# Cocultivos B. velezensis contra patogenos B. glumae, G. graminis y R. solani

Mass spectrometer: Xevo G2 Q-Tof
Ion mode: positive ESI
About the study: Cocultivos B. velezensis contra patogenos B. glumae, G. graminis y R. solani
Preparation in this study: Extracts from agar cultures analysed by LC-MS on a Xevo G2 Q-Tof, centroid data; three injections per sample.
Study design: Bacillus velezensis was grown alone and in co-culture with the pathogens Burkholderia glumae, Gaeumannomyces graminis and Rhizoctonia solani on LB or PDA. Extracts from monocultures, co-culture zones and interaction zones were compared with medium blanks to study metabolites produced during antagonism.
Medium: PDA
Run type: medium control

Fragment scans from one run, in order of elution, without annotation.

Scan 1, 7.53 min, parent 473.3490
```text
79.0536,51
81.0694,12
91.0533,12
102.0712,22
105.0728,12
109.1029,38
121.0954,13
150.1436,13
151.0448,13
151.1289,12
188.1093,13
199.0390,12
225.0693,13
255.8646,12
268.2083,13
271.8641,14
274.8627,11
293.9694,19
349.8148,26
397.8624,16
415.1057,17
457.3239,14
464.3097,15
473.3495,1000
```

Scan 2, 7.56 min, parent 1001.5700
```text
184.1147,5
199.0979,6
200.1048,7
215.0999,6
243.1304,5
287.1484,10
375.2010,6
463.2572,11
479.2531,6
523.2779,9
551.3121,14
567.3011,8
1001.5703,1000
```

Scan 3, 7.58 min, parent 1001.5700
```text
199.1014,6
200.1018,8
214.1211,7
271.1574,7
287.1471,9
315.1669,11
454.2110,7
463.2653,9
479.2552,9
507.2805,7
551.3132,12
567.3071,12
1001.5690,1000
```

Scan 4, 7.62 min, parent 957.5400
```text
171.0519,8
183.1029,5
186.0872,6
199.0979,8
214.1218,6
257.1419,6
271.1591,8
287.1491,17
331.1737,8
375.2033,5
419.2296,9
507.2910,12
523.2917,7
524.2744,7
957.5424,1000
```

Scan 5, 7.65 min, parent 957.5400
```text
199.0982,5
213.1091,7
243.1253,9
271.1581,7
287.1501,9
331.1721,7
419.2267,9
435.2264,6
507.2858,9
523.2866,8
957.5408,1000
```

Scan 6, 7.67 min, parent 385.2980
```text
98.9890,62
108.0840,31
117.0771,34
125.0001,112
131.0511,34
164.1085,46
173.1421,31
181.8649,73
184.0765,203
191.0038,45
199.1089,31
225.1324,36
234.1272,43
264.2686,66
269.8545,35
287.8655,139
309.3349,32
329.9619,32
385.2942,1000
```

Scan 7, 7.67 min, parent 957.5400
```text
199.1007,6
200.1008,7
214.1213,8
243.1167,9
243.1285,6
257.1382,5
271.1566,9
287.1542,7
315.1852,6
331.1775,10
419.2319,11
420.2353,6
463.2562,13
479.2500,8
507.2526,7
523.2801,15
940.6999,5
957.5403,1000
```

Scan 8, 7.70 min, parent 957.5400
```text
111.0444,6
127.0381,6
169.0838,6
170.0924,8
186.0888,9
199.0825,8
199.1040,9
200.1056,9
213.1174,8
214.1228,16
243.1198,20
257.1444,13
271.1542,12
274.1439,14
287.1510,19
315.1806,6
375.2011,10
419.2313,12
435.2246,8
479.2569,6
507.2734,15
523.2818,9
528.2908,5
551.3041,6
957.5432,1000
```

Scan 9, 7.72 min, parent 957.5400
```text
155.0676,6
199.0999,11
214.1202,8
231.1054,5
243.1259,7
271.1508,13
287.1488,10
331.1745,20
375.2099,6
419.2270,11
435.2300,6
507.2872,13
508.2839,5
523.2747,9
957.5427,1000
```

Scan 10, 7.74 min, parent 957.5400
```text
171.0675,6
199.0986,12
200.1045,9
214.1223,10
243.1237,15
287.1522,6
331.1709,7
375.2016,5
419.2311,12
479.2466,7
523.2719,9
957.5422,1000
```

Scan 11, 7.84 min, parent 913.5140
```text
155.0706,8
156.0780,7
184.1105,7
186.0874,6
199.0923,16
200.1025,6
214.1238,6
227.1259,7
243.1219,10
271.1545,11
287.1484,18
331.1834,6
347.1718,8
375.2041,8
391.2010,9
435.2177,11
463.2511,19
479.2513,9
913.5137,1000
```

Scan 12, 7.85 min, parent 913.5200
```text
111.0443,7
155.0703,11
170.0948,10
184.1108,10
186.0853,6
199.0952,8
200.1037,12
214.1235,11
243.1259,13
259.1158,6
271.1570,13
287.1521,22
303.1500,6
331.1768,7
347.1733,5
375.2024,11
391.1963,9
463.2549,20
464.2616,7
479.2462,16
491.2939,7
913.5150,1000
```

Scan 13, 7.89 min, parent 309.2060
```text
68.0599,56
83.0912,52
91.0553,55
93.0774,76
105.0752,52
107.0896,33
111.0801,70
118.0751,34
127.0789,43
131.9103,43
135.0471,191
136.0484,34
146.0752,33
161.1001,52
161.1121,40
162.1067,39
164.9253,36
192.8748,36
209.8776,1000
209.9500,58
210.8457,36
210.8887,306
211.8685,53
227.8899,150
228.8888,40
229.8876,79
250.9076,79
252.9009,64
252.9407,33
```

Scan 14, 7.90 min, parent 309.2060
```text
77.0388,35
79.0593,32
80.0639,32
82.0725,37
91.0593,72
94.0779,35
100.9490,38
104.9523,35
105.0748,57
107.0464,41
107.0544,140
115.0552,35
126.1325,44
133.1061,62
135.0466,201
146.0765,66
161.0875,82
163.0196,37
188.0985,40
191.8648,43
192.8786,37
205.0764,38
209.8793,1000
210.8734,141
210.8883,43
211.8742,79
212.1054,54
227.8957,194
228.8907,35
229.8958,38
245.8786,119
246.2362,50
250.1317,34
250.9009,226
250.9670,35
254.9318,34
```

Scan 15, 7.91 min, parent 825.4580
```text
111.0444,17
112.0519,8
140.0832,7
142.0609,13
155.0707,30
156.0737,13
156.0846,7
170.0939,11
171.0664,9
183.0994,7
184.1142,10
186.0918,9
199.0994,32
200.1056,8
213.1108,8
214.1228,8
215.0771,11
215.0870,6
215.0952,10
227.1281,6
243.1271,8
271.1587,33
287.1505,21
288.1582,6
315.1833,9
331.1789,10
347.1716,10
375.2010,12
376.2082,7
391.1971,18
825.4620,1000
```

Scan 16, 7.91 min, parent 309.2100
```text
78.0408,35
91.0563,35
107.0526,104
107.0721,55
108.0546,36
109.0686,35
112.0434,35
116.0552,33
116.9604,38
135.0457,124
161.0995,33
190.0661,54
192.8725,32
204.1060,35
204.1859,41
207.8736,35
208.8767,48
209.8600,253
209.8747,1000
210.8795,301
212.8419,69
212.8849,36
226.9037,48
227.8891,365
229.8872,67
245.9091,32
247.8976,36
250.9105,69
252.9073,32
268.9114,68
273.0720,39
282.1893,36
```

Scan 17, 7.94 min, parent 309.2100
```text
77.0355,41
79.0605,48
105.0374,41
105.0711,52
108.0955,41
118.0698,46
119.0822,48
135.0458,104
161.0958,126
163.1549,43
169.1707,46
192.8749,55
195.0793,57
198.0208,41
209.8763,1000
210.8592,70
210.8821,815
210.9202,44
211.8737,54
211.8860,44
217.8894,44
220.8175,55
223.0337,48
224.0824,70
226.8980,46
227.8790,98
227.8875,187
227.8998,250
228.8939,190
239.1226,50
250.9099,61
251.8993,55
255.0826,44
268.9112,65
268.9299,51
281.0799,83
```

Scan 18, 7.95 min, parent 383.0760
```text
59.9956,140
77.0460,46
79.0574,45
81.0719,40
82.0402,45
82.0911,49
88.0243,813
90.0161,41
96.0812,166
98.1014,41
112.0815,67
114.0379,77
116.0550,1000
119.0871,41
122.9009,49
125.0023,105
133.0983,45
140.1422,99
140.1524,56
141.1476,80
157.0978,64
162.0338,45
165.1298,150
172.1175,88
177.9770,113
184.0772,54
201.1360,41
204.0867,128
210.9595,93
226.8984,41
236.2536,126
250.2551,43
253.0880,49
264.2737,78
268.0044,75
279.2566,46
```

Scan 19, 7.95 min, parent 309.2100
```text
71.9339,43
77.0359,52
81.0719,47
91.0529,58
92.0298,101
95.0861,43
107.0443,56
107.0520,48
121.0335,52
132.1195,43
135.0470,229
136.0448,41
146.0777,56
157.0627,54
157.0914,61
161.1004,345
165.1492,50
171.0915,47
183.0753,222
192.8656,58
192.8760,112
207.8839,52
209.8770,1000
210.8854,369
211.8800,289
226.8977,43
227.8857,302
228.8866,45
228.8964,48
245.8979,41
250.9017,97
255.2085,54
268.9094,50
294.2355,41
```

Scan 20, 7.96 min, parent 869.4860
```text
111.0499,7
141.0553,6
142.0548,10
155.0760,12
170.1001,6
171.0658,20
183.1012,17
184.1067,10
185.0825,9
199.0933,22
200.1021,14
200.1138,6
206.1600,6
213.1125,11
215.0897,10
230.1128,8
243.1243,24
257.1394,6
271.1539,12
274.1309,6
287.1316,6
287.1554,7
331.1719,20
347.1802,11
375.2001,10
391.1949,9
413.1983,6
419.2365,21
421.2304,7
435.2262,14
673.3737,12
713.1831,5
743.6434,11
749.3862,7
794.6573,6
869.4869,1000
```

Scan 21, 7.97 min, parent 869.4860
```text
82.0412,8
111.0499,10
141.0565,17
142.0584,14
155.0729,16
156.0729,41
170.0923,11
171.0619,19
183.1057,9
185.0824,12
186.0901,13
199.0958,20
200.0993,10
201.0941,8
213.1140,15
215.0946,10
227.0870,7
227.1306,9
229.1086,11
230.1133,11
243.1312,8
244.1202,13
271.1610,16
274.1378,17
287.1501,50
315.1867,9
331.1787,58
332.1792,9
347.1713,18
359.1949,9
419.2377,43
435.2213,25
590.4625,7
612.9285,16
766.4365,11
869.4862,1000
```

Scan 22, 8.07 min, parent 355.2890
```text
79.0579,61
84.0843,162
85.0503,192
91.0562,122
98.0989,341
99.0656,129
105.0731,111
105.9533,65
111.0845,61
116.0568,616
117.0692,111
118.0696,88
123.9183,102
134.9958,113
140.1489,1000
147.1260,68
147.9987,140
148.0092,99
148.9537,282
149.0064,68
151.9551,63
163.9926,77
164.0247,174
166.0351,74
172.1183,327
175.0582,81
179.9700,124
179.9816,65
183.1049,203
186.8731,181
195.9898,63
209.8823,108
232.0248,77
234.0402,357
236.0363,262
355.2874,192
```

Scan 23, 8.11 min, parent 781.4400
```text
95.0545,7
111.0470,11
112.0545,11
127.0382,23
142.0639,10
155.0719,56
156.0798,30
169.0797,6
170.0905,19
170.1013,7
171.0648,31
184.1117,15
186.0891,24
199.0954,26
200.0991,13
201.1081,7
214.1199,19
215.0915,16
227.1299,11
230.1094,17
243.1217,70
251.2622,16
257.1393,13
259.1199,10
271.1482,23
273.1384,10
287.1595,8
331.1755,29
332.1862,7
337.1641,11
347.1725,21
382.1957,9
531.3542,14
585.3109,13
772.3075,7
781.4324,1000
```

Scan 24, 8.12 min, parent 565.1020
```text
116.0557,543
128.1467,32
140.1461,284
146.0050,36
170.1006,38
172.1201,1000
173.1243,50
174.1165,36
234.0416,281
236.0392,68
268.0262,69
279.1826,37
314.0122,39
439.1393,60
471.1136,522
472.1198,97
473.1063,312
474.0972,104
```

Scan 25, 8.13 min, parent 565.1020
```text
110.9315,76
116.0565,599
117.0469,56
140.1457,323
163.9563,48
172.1186,1000
173.1189,161
195.9805,48
233.8331,31
234.0434,146
270.0270,35
382.0696,40
400.7314,35
439.1239,45
440.1408,36
471.1057,659
473.1157,253
474.1074,61
```

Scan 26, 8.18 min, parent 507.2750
```text
89.0626,53
109.0711,43
115.9913,43
133.1067,43
139.1258,90
164.9188,49
276.1315,196
279.1651,55
343.8524,41
386.2843,43
446.3403,47
489.4203,81
507.2791,1000
```

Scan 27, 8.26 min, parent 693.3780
```text
83.0087,14
95.0488,19
111.0474,34
112.0527,12
113.0603,16
127.0409,27
140.0773,9
140.0907,16
141.0540,22
142.0624,32
155.0721,75
156.0738,28
171.0637,151
199.0969,16
200.1068,26
211.1009,23
215.0941,34
227.1261,9
243.1288,63
244.1260,8
257.1954,9
259.1119,36
260.1275,31
287.1468,12
289.1579,12
321.2440,9
356.0918,9
368.1718,8
373.1088,9
413.1901,34
509.2828,12
588.2891,22
589.3168,31
605.4111,11
605.4502,8
693.3808,1000
```

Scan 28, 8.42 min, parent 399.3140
```text
77.0388,52
86.0989,29
91.0565,31
95.0874,63
98.0939,59
105.0728,59
107.0920,35
124.9997,66
130.1233,38
131.9931,31
146.1089,32
150.0618,35
152.0176,40
161.1294,31
184.0788,185
222.9413,48
264.2698,39
267.0228,31
272.8865,35
273.2653,36
283.2751,42
296.2976,31
308.1884,32
317.2086,35
345.1368,39
347.1552,29
352.1664,47
399.3104,1000
```

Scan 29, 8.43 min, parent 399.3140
```text
81.0714,39
97.1021,26
120.9786,28
145.0894,31
158.8741,44
174.8577,26
175.0936,26
179.1443,26
184.0759,111
186.0478,112
197.0912,32
217.0943,89
220.1127,38
228.8893,32
230.8952,26
261.9587,27
264.2679,26
265.2752,26
326.2488,27
399.3100,1000
```

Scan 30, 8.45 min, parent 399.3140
```text
73.0503,22
86.1039,22
91.0605,23
95.0873,47
97.1048,30
98.9918,25
107.0862,26
141.1306,22
147.0819,47
148.0312,23
161.1398,36
174.8495,24
183.1116,66
184.0786,119
204.0894,22
264.2850,22
313.1568,22
319.2303,30
399.3119,1000
```

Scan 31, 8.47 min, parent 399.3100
```text
55.0617,21
71.0862,21
86.0987,71
88.0153,40
91.0462,120
114.0950,22
125.0046,59
148.8145,21
158.0320,27
176.0775,23
184.0768,97
184.1079,59
204.0835,23
218.1052,44
234.0429,34
270.2872,21
298.2765,42
327.0029,22
338.8716,21
399.3141,1000
```

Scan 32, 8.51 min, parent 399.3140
```text
73.0562,64
87.1028,45
88.0175,47
95.0877,117
95.1242,54
98.9883,47
100.0707,157
107.0864,47
109.1037,134
116.0566,83
119.0893,47
121.1079,43
129.0974,70
133.1006,43
135.1237,47
142.1562,50
150.1182,45
157.0308,47
172.8381,45
184.0787,159
264.2651,64
296.2942,50
296.3075,43
299.8509,70
385.8510,54
399.3166,1000
```

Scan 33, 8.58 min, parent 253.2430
```text
70.0318,42
93.0740,44
97.0818,106
98.0620,1000
100.0252,58
126.1322,50
134.0743,94
141.0751,42
159.1120,64
181.0993,42
184.0515,50
196.2138,106
202.9010,46
213.0488,77
227.0871,135
```

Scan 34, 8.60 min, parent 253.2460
```text
84.0449,47
84.0872,47
85.0488,52
97.1014,54
98.0638,1000
98.0966,49
98.1159,152
99.0621,124
120.0790,75
128.0690,64
141.0668,47
142.0821,69
181.0914,64
193.0943,97
195.1275,71
200.9069,49
210.2261,49
218.9236,54
```

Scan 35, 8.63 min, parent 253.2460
```text
67.0551,154
70.0687,55
77.0468,53
98.0641,1000
103.9695,58
115.0576,178
139.9751,163
145.1060,67
168.0983,89
196.1251,79
236.1565,53
```

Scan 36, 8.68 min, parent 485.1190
```text
119.0958,30
132.0528,67
142.0852,33
147.1171,64
149.1335,31
167.9587,138
168.9491,38
186.1407,33
202.1273,31
203.1458,302
204.1464,38
214.9846,37
219.1799,1000
220.1803,130
227.0419,56
227.9486,94
227.9633,175
256.1349,51
265.0728,163
266.0685,33
269.0156,30
283.0793,51
283.1664,31
301.8390,31
386.1277,62
396.2839,34
420.8364,37
425.2621,31
427.7941,34
429.3046,37
429.3719,40
485.1198,233
```

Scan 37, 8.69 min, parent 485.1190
```text
81.0729,155
122.9402,81
132.0519,159
140.1082,78
149.1349,84
159.1131,101
167.9573,473
167.9802,78
173.1278,91
199.9366,88
203.1372,206
203.1532,230
204.1450,95
210.0318,88
218.9140,81
219.1782,1000
223.2085,78
227.9606,263
227.9795,166
227.9930,78
270.9997,84
326.8891,78
380.0370,78
386.1281,166
400.9365,122
443.2659,132
443.3289,78
452.2820,139
485.1183,743
```

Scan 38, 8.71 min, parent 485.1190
```text
132.0505,209
161.1312,36
162.0682,33
167.9580,67
170.0541,53
203.1525,33
207.0345,31
219.1767,504
227.9604,224
239.0993,31
250.1251,33
281.1021,38
285.0396,33
300.1190,31
369.3370,41
384.1870,175
386.1756,31
428.8002,43
430.3189,38
444.3322,33
485.1197,1000
```

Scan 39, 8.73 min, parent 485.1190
```text
116.0568,76
131.0494,76
132.0490,63
150.1015,63
203.1459,272
205.0113,58
219.1781,403
227.9682,76
228.9292,63
234.9518,123
239.1279,63
276.9773,83
281.1001,58
287.8503,83
322.2675,88
331.3013,58
347.8245,58
358.3093,58
359.3145,307
394.3026,65
407.7899,86
417.6755,73
429.3156,78
439.2997,58
443.3243,58
444.3568,55
445.2640,60
475.8876,55
485.1241,1000
```

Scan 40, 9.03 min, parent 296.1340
```text
115.0574,320
128.0671,184
133.0304,220
141.0720,409
143.0570,121
149.0279,125
151.0594,123
152.0582,176
153.0751,117
154.0696,197
155.0799,127
166.0817,138
168.0500,297
170.0737,403
197.0657,434
198.0609,180
204.0854,184
206.0583,278
208.0856,117
215.0775,212
224.0706,335
225.0607,911
226.0549,265
227.0653,176
232.0775,121
234.0652,153
239.0665,231
240.0662,182
248.9929,309
252.0717,1000
253.0708,373
256.2606,220
266.0868,220
267.0918,422
281.1062,197
296.1300,497
```
